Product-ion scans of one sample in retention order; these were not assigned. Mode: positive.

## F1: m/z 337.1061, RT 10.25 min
| m/z | rel. int. |
|---|---|
| 90.9765 | 17 |
| 106.9632 | 8 |
| 134.0971 | 7 |
| 142.9565 | 6 |
| 222.9128 | 7 |
| 225.1372 | 6 |
| 267.9859 | 8 |
| 277.1361 | 5 |
| 307.1460 | 4 |
| 337.1053 | 100 |

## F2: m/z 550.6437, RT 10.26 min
| m/z | rel. int. |
|---|---|
| 90.9742 | 39 |
| 104.9912 | 24 |
| 140.9689 | 29 |
| 176.0354 | 26 |
| 177.0067 | 27 |
| 200.9579 | 35 |
| 216.9239 | 34 |
| 225.1167 | 24 |
| 226.9529 | 78 |
| 243.9279 | 29 |
| 298.0211 | 24 |
| 298.3440 | 100 |
| 298.6854 | 45 |
| 425.0973 | 52 |
| 484.9124 | 72 |
| 507.0091 | 25 |
| 538.7636 | 28 |
| 547.3156 | 34 |

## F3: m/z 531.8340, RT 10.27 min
| m/z | rel. int. |
|---|---|
| 90.9759 | 32 |
| 147.0041 | 4 |
| 156.9478 | 4 |
| 158.9436 | 4 |
| 158.9656 | 32 |
| 161.0108 | 3 |
| 226.9002 | 4 |
| 226.9526 | 100 |
| 227.9567 | 6 |
| 228.9630 | 3 |
| 282.2870 | 4 |
| 292.9950 | 3 |
| 362.9055 | 5 |
| 362.9369 | 4 |
| 394.8922 | 3 |
| 396.9234 | 3 |
| 400.9979 | 3 |
| 473.3145 | 4 |

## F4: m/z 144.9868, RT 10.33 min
| m/z | rel. int. |
|---|---|
| 103.9489 | 1 |
| 121.9654 | 100 |
| 122.9689 | 2 |
| 123.9647 | 5 |
| 131.9611 | 15 |

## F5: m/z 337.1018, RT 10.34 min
| m/z | rel. int. |
|---|---|
| 112.0743 | 50 |
| 133.9938 | 64 |
| 137.0595 | 69 |
| 149.1270 | 67 |
| 158.9681 | 100 |
| 201.9773 | 47 |
| 247.1242 | 97 |
| 269.0033 | 58 |
| 270.0436 | 72 |
| 335.1823 | 50 |

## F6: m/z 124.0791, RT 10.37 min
| m/z | rel. int. |
|---|---|
| 84.0413 | 100 |
| 84.0785 | 65 |
| 115.9631 | 73 |

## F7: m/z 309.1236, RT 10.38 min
| m/z | rel. int. |
|---|---|
| 90.9752 | 100 |
| 151.1471 | 35 |
| 172.9828 | 44 |
| 226.1403 | 34 |
| 241.0468 | 90 |
| 241.1087 | 25 |
| 269.3101 | 40 |
| 307.2325 | 26 |

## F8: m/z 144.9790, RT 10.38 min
| m/z | rel. int. |
|---|---|
| 121.9138 | 1 |
| 121.9655 | 100 |
| 122.9683 | 2 |
| 123.9620 | 5 |
| 131.9623 | 19 |
| 133.9613 | 1 |
| 144.9809 | 27 |

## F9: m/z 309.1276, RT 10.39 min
| m/z | rel. int. |
|---|---|
| 90.9777 | 11 |
| 128.9493 | 9 |
| 144.9860 | 8 |
| 174.0667 | 6 |
| 175.9524 | 10 |
| 221.1086 | 8 |
| 222.1109 | 10 |
| 241.0247 | 6 |
| 241.1380 | 9 |
| 249.0973 | 7 |
| 252.1050 | 13 |
| 288.9982 | 7 |
| 307.1499 | 7 |
| 309.1317 | 100 |

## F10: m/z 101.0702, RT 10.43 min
| m/z | rel. int. |
|---|---|
| 83.0877 | 7 |
| 101.0700 | 100 |

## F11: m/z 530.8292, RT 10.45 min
| m/z | rel. int. |
|---|---|
| 90.9763 | 11 |
| 120.9852 | 3 |
| 155.9601 | 4 |
| 158.0168 | 5 |
| 158.9616 | 39 |
| 221.1186 | 4 |
| 226.9523 | 100 |
| 227.9569 | 13 |
| 243.2853 | 3 |
| 258.9614 | 4 |
| 278.9851 | 5 |
| 296.9869 | 4 |
| 326.8899 | 5 |
| 361.3168 | 4 |
| 399.0273 | 4 |
| 448.9700 | 3 |
| 466.9839 | 4 |
| 527.5432 | 4 |

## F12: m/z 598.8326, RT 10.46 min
| m/z | rel. int. |
|---|---|
| 90.9769 | 22 |
| 158.9624 | 28 |
| 160.9694 | 8 |
| 181.9601 | 12 |
| 226.9505 | 100 |
| 227.9590 | 6 |
| 294.9403 | 14 |
| 331.9386 | 6 |
| 362.9234 | 25 |
| 368.9450 | 7 |
| 393.0178 | 6 |
| 393.9910 | 8 |
| 397.1231 | 6 |
| 430.9314 | 6 |
| 464.9727 | 6 |
| 559.0164 | 8 |
| 596.3929 | 10 |
| 596.5040 | 8 |

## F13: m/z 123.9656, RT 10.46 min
| m/z | rel. int. |
|---|---|
| 83.0603 | 27 |
| 107.0580 | 9 |
| 123.9652 | 100 |

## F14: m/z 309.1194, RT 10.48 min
| m/z | rel. int. |
|---|---|
| 90.9626 | 53 |
| 107.0477 | 56 |
| 107.9667 | 44 |
| 125.0229 | 100 |
| 156.9681 | 92 |
| 172.9829 | 75 |
| 174.0099 | 47 |
| 218.8927 | 58 |
| 240.2340 | 61 |
| 243.9436 | 47 |
| 268.3019 | 53 |
| 269.0169 | 61 |
| 271.1198 | 89 |
| 290.2072 | 61 |
| 302.0858 | 78 |
| 307.1765 | 47 |

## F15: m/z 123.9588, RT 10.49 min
| m/z | rel. int. |
|---|---|
| 83.0609 | 100 |
| 107.0627 | 47 |

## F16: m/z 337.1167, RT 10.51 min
| m/z | rel. int. |
|---|---|
| 104.9710 | 51 |
| 132.9824 | 74 |
| 135.0102 | 100 |
| 199.9922 | 57 |
| 202.0126 | 46 |
| 203.0231 | 51 |
| 213.1129 | 66 |
| 260.2080 | 69 |
| 266.9785 | 49 |
| 267.0945 | 71 |
| 269.8669 | 54 |
| 309.9933 | 51 |
| 335.2129 | 66 |
| 335.2496 | 51 |
| 335.2952 | 51 |

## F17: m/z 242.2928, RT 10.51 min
| m/z | rel. int. |
|---|---|
| 85.1015 | 72 |
| 95.0854 | 76 |
| 107.9662 | 83 |
| 116.9852 | 72 |
| 158.9702 | 72 |
| 174.9999 | 66 |
| 175.0285 | 100 |
| 175.9936 | 97 |
| 180.9751 | 69 |
| 184.9030 | 66 |

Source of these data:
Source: Homo sapiens
MS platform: impact
Study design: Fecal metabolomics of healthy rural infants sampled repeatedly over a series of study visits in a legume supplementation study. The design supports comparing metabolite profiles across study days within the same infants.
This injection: material: feces; time: day 2; method: C18 reverse phase, ESI positive, Maxis Impact HD; clinical group: healthy; extract: ethanol-water (9:1)
Project: Malawi Legume Study
Keywords: Stool, metabolomics
Accession: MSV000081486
